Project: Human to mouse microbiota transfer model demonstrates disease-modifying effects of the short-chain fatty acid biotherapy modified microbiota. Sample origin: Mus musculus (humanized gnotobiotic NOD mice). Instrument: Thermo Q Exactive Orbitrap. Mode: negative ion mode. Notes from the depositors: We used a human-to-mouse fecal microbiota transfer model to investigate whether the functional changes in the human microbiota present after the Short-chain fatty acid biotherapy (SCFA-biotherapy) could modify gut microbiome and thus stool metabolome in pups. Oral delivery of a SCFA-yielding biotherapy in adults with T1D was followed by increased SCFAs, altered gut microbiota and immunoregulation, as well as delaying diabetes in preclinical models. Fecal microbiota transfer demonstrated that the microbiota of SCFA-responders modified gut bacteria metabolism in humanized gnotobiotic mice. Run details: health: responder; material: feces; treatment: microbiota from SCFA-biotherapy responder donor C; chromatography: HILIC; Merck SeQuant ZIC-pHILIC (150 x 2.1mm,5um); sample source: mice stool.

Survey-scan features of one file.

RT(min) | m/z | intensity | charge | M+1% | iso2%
11.20 | 291.072 | 3.3e5 | - | - | -
11.20 | 171.077 | 2.6e5 | - | - | -
11.20 | 390.130 | 2.6e5 | - | - | -
11.20 | 427.140 | 2.4e5 | - | - | -
11.21 | 139.007 | 1.6e6 | - | - | -
11.23 | 122.976 | 1.2e6 | - | - | -
11.23 | 197.013 | 8.6e5 | - | - | -
11.23 | 170.562 | 2.8e5 | - | - | -
11.23 | 152.036 | 2.5e5 | - | - | -
11.23 | 725.191 | 2.4e5 | - | - | -
11.24 | 350.120 | 8.9e5 | 1 | 25 | -
11.24 | 217.119 | 5.5e5 | - | - | -
11.24 | 150.075 | 3.2e5 | - | - | -
11.24 | 348.120 | 3.0e5 | - | - | -
11.24 | 102.020 | 2.8e5 | - | - | -
11.24 | 488.308 | 2.6e5 | - | - | -
11.26 | 244.050 | 2.2e6 | - | - | -
11.26 | 446.178 | 9.4e5 | 1 | 21 | -
11.26 | 233.078 | 6.1e5 | - | - | -
11.26 | 184.025 | 4.4e5 | - | - | -
11.26 | 252.088 | 4.1e5 | - | - | -
11.26 | 222.098 | 4.0e5 | - | - | -
11.26 | 293.088 | 3.8e5 | - | - | -
11.26 | 351.156 | 3.2e5 | - | - | -
11.26 | 324.105 | 2.9e5 | - | - | -
11.26 | 455.097 | 2.5e5 | - | - | -
11.26 | 152.002 | 2.4e5 | - | - | -
11.26 | 171.030 | 2.4e5 | - | - | -
11.27 | 269.114 | 8.0e5 | - | - | -
11.27 | 189.088 | 7.9e5 | - | - | -
11.27 | 281.114 | 7.3e5 | - | - | -
11.27 | 319.061 | 6.6e5 | - | - | -
11.27 | 93.045 | 5.1e5 | - | - | -
11.27 | 118.942 | 4.7e5 | - | - | -
11.27 | 405.119 | 3.4e5 | - | - | -
11.27 | 212.067 | 2.7e5 | - | - | -
11.27 | 165.077 | 2.4e5 | - | - | -
11.29 | 275.089 | 3.5e5 | - | - | -
11.29 | 397.186 | 3.1e5 | - | - | -
11.29 | 220.020 | 3.1e5 | - | - | -
11.30 | 180.028 | 8.3e5 | - | - | -
11.30 | 449.129 | 8.1e5 | 1 | 20 | -
11.30 | 421.135 | 4.9e5 | - | - | -
11.30 | 181.018 | 3.4e5 | - | - | -
11.30 | 242.028 | 3.2e5 | - | - | -
11.32 | 413.168 | 5.4e5 | - | - | -
11.33 | 176.002 | 6.3e5 | - | - | -
11.33 | 188.056 | 5.0e5 | - | - | -
11.33 | 385.082 | 2.9e5 | - | - | -
11.33 | 215.067 | 2.8e5 | - | - | -
11.33 | 259.118 | 2.4e5 | - | - | -
11.35 | 365.135 | 3.3e5 | - | - | -
11.35 | 343.114 | 3.3e5 | - | - | -
11.35 | 355.102 | 2.5e5 | - | - | -
11.36 | 300.121 | 9.0e5 | - | - | -
11.36 | 320.099 | 5.6e5 | - | - | -
11.36 | 294.064 | 2.7e5 | - | - | -
11.38 | 282.029 | 7.7e5 | - | - | -
11.38 | 171.066 | 4.9e5 | - | - | -
11.38 | 193.017 | 3.6e5 | - | - | -
11.40 | 201.052 | 2.3e6 | 1 | 10 | -
11.40 | 154.057 | 4.7e5 | - | - | -
11.40 | 292.082 | 2.9e5 | - | - | -
11.41 | 257.066 | 7.2e5 | - | - | -
11.41 | 325.153 | 3.0e5 | - | - | -
11.41 | 177.029 | 2.6e5 | - | - | -
11.41 | 234.098 | 2.4e5 | - | - | -
11.43 | 244.083 | 9.3e5 | - | - | -
11.43 | 219.087 | 4.6e5 | - | - | -
11.44 | 270.110 | 3.6e5 | - | - | -
11.44 | 219.099 | 3.1e5 | - | - | -
11.44 | 275.125 | 2.5e5 | - | - | -
11.46 | 172.098 | 2.4e6 | 1 | 10 | -
11.46 | 314.087 | 2.5e5 | - | - | -
11.47 | 209.012 | 4.8e5 | - | - | -
11.47 | 273.133 | 3.3e5 | - | - | -
11.47 | 143.059 | 2.3e5 | - | - | -
11.49 | 292.050 | 8.4e5 | - | - | -
11.49 | 278.124 | 4.3e5 | - | - | -
11.49 | 236.024 | 3.2e5 | - | - | -
11.50 | 172.062 | 8.6e5 | - | - | -
11.50 | 389.172 | 6.6e5 | 1 | 25 | -
11.50 | 193.035 | 2.6e5 | - | - | -
11.50 | 201.088 | 2.4e5 | - | - | -
11.52 | 232.083 | 9.4e5 | - | - | -
11.52 | 267.047 | 6.2e5 | - | - | -
11.52 | 187.025 | 2.7e5 | - | - | -
11.52 | 741.494 | 2.6e5 | - | - | -
11.52 | 431.119 | 2.5e5 | - | - | -
11.52 | 146.966 | 2.4e5 | - | - | -
11.53 | 514.324 | 2.0e6 | 1 | 31 | -
11.53 | 327.072 | 1.2e6 | 1 | 12 | -
11.53 | 223.046 | 5.0e5 | - | - | -
11.53 | 185.093 | 4.7e5 | - | - | -
11.53 | 121.029 | 3.3e5 | - | - | -
11.53 | 303.145 | 2.5e5 | - | - | -
11.55 | 264.061 | 8.8e5 | - | - | -
11.55 | 286.042 | 2.4e5 | - | - | -
11.56 | 202.036 | 1.3e6 | - | - | -
11.56 | 313.103 | 4.9e5 | - | - | -
11.56 | 239.068 | 3.6e5 | - | - | -
11.58 | 170.057 | 4.1e5 | - | - | -
11.58 | 202.120 | 3.2e5 | - | - | -
11.59 | 171.041 | 1.2e6 | 1 | 11 | 18
11.59 | 225.064 | 5.6e5 | - | - | -
11.61 | 283.078 | 2.6e6 | - | - | -
11.61 | 216.114 | 2.3e6 | - | - | -
11.61 | 343.163 | 1.4e6 | - | - | -
11.61 | 197.045 | 8.6e5 | - | - | -
11.61 | 740.493 | 6.2e5 | - | - | -
11.61 | 238.095 | 3.7e5 | - | - | -
11.61 | 391.125 | 3.0e5 | - | - | -
11.61 | 321.061 | 2.3e5 | - | - | -
11.63 | 259.130 | 1.5e6 | 1 | 12 | -
11.63 | 187.109 | 1.1e6 | - | - | -
11.63 | 256.167 | 9.7e5 | - | - | -
11.63 | 159.011 | 8.9e5 | - | - | -
11.63 | 253.035 | 8.9e5 | 1 | 17 | -
11.63 | 399.152 | 5.8e5 | - | - | -
11.63 | 191.020 | 2.9e5 | - | - | -
11.64 | 346.080 | 5.2e5 | - | - | -
11.64 | 193.072 | 5.0e5 | - | - | -
11.64 | 158.014 | 2.6e5 | - | - | -
11.66 | 301.051 | 5.5e5 | - | - | -
11.66 | 445.114 | 5.3e5 | 1 | 26 | -
11.66 | 249.109 | 3.6e5 | - | - | -
11.66 | 533.129 | 3.3e5 | - | - | -
11.66 | 228.051 | 2.7e5 | - | - | -
11.66 | 100.040 | 2.5e5 | - | - | -
11.66 | 234.077 | 2.5e5 | - | - | -
11.67 | 205.072 | 2.2e6 | - | - | -
11.67 | 129.019 | 8.8e5 | - | - | -
11.67 | 160.098 | 2.9e5 | - | - | -
11.67 | 138.067 | 2.7e5 | - | - | -
11.69 | 128.035 | 2.0e6 | - | - | -
11.69 | 147.030 | 1.5e6 | - | - | -
11.69 | 198.088 | 6.4e5 | - | - | -
11.69 | 415.175 | 3.5e5 | - | - | -
11.69 | 233.047 | 2.6e5 | - | - | -
11.70 | 220.083 | 7.0e5 | - | - | -
11.70 | 256.059 | 6.9e5 | - | - | -
11.70 | 172.991 | 5.5e5 | - | - | -
11.70 | 263.023 | 2.7e5 | - | - | -
11.72 | 259.039 | 4.6e5 | - | - | -
11.72 | 217.036 | 3.7e5 | - | - | -
11.72 | 376.115 | 2.5e5 | - | - | -
11.73 | 364.124 | 2.3e5 | - | - | -
11.75 | 133.051 | 7.6e5 | - | - | -
11.75 | 347.146 | 7.6e5 | 1 | 18 | -
11.75 | 511.177 | 4.3e5 | - | - | -
11.75 | 167.035 | 3.0e5 | - | - | -
11.76 | 307.086 | 2.6e6 | - | - | -
11.76 | 267.072 | 2.0e6 | - | - | -
11.76 | 247.082 | 3.8e5 | - | - | -
11.76 | 258.109 | 3.5e5 | - | - | -
11.76 | 130.098 | 2.9e5 | - | - | -
11.78 | 318.083 | 1.9e6 | 1 | 15 | -
11.78 | 258.061 | 3.9e5 | - | - | -
11.78 | 455.168 | 2.5e5 | - | - | -
11.79 | 153.039 | 2.3e6 | 2 | 16 | -
11.79 | 225.099 | 1.1e6 | - | - | -
11.79 | 269.078 | 3.2e5 | - | - | -
11.79 | 211.072 | 2.7e5 | - | - | -
11.79 | 115.040 | 2.7e5 | - | - | -
11.81 | 173.008 | 1.3e6 | - | - | -
11.81 | 138.056 | 2.8e5 | - | - | -
11.81 | 339.192 | 2.4e5 | - | - | -
11.82 | 213.001 | 4.4e5 | - | - | -
11.82 | 326.060 | 3.0e5 | - | - | -
11.82 | 277.039 | 2.6e5 | - | - | -
11.84 | 274.141 | 7.7e5 | - | - | -
11.84 | 298.105 | 3.6e5 | - | - | -
11.84 | 349.162 | 2.9e5 | - | - | -
11.84 | 304.053 | 2.8e5 | - | - | -
11.84 | 345.098 | 2.6e5 | - | - | -
11.86 | 273.109 | 1.0e6 | - | - | -
11.86 | 319.115 | 6.2e5 | - | - | -
11.86 | 344.081 | 3.4e5 | - | - | -
11.86 | 235.008 | 2.4e5 | - | - | -
11.87 | 329.148 | 7.4e5 | - | - | -
11.87 | 123.045 | 3.0e5 | - | - | -
11.89 | 226.039 | 4.0e5 | - | - | -
11.89 | 407.066 | 2.5e5 | - | - | -
11.90 | 220.040 | 1.8e6 | 1 | 8 | -
11.90 | 221.023 | 5.4e5 | - | - | -
11.90 | 237.062 | 4.8e5 | - | - | -
11.90 | 171.078 | 2.4e5 | - | - | -
11.92 | 290.034 | 3.0e5 | - | - | -
11.92 | 368.099 | 2.9e5 | - | - | -
11.92 | 371.144 | 2.8e5 | - | - | -
11.92 | 204.038 | 2.4e5 | - | - | -
11.93 | 317.082 | 8.5e5 | - | - | -
11.93 | 250.039 | 5.8e5 | - | - | -
11.93 | 373.173 | 4.2e5 | - | - | -
11.93 | 119.050 | 3.6e5 | - | - | -
11.93 | 311.137 | 3.3e5 | - | - | -
11.93 | 159.066 | 3.0e5 | - | - | -
11.93 | 181.077 | 2.3e5 | - | - | -
11.95 | 251.077 | 1.3e6 | - | - | -
11.95 | 431.082 | 7.7e5 | 1 | 21 | -
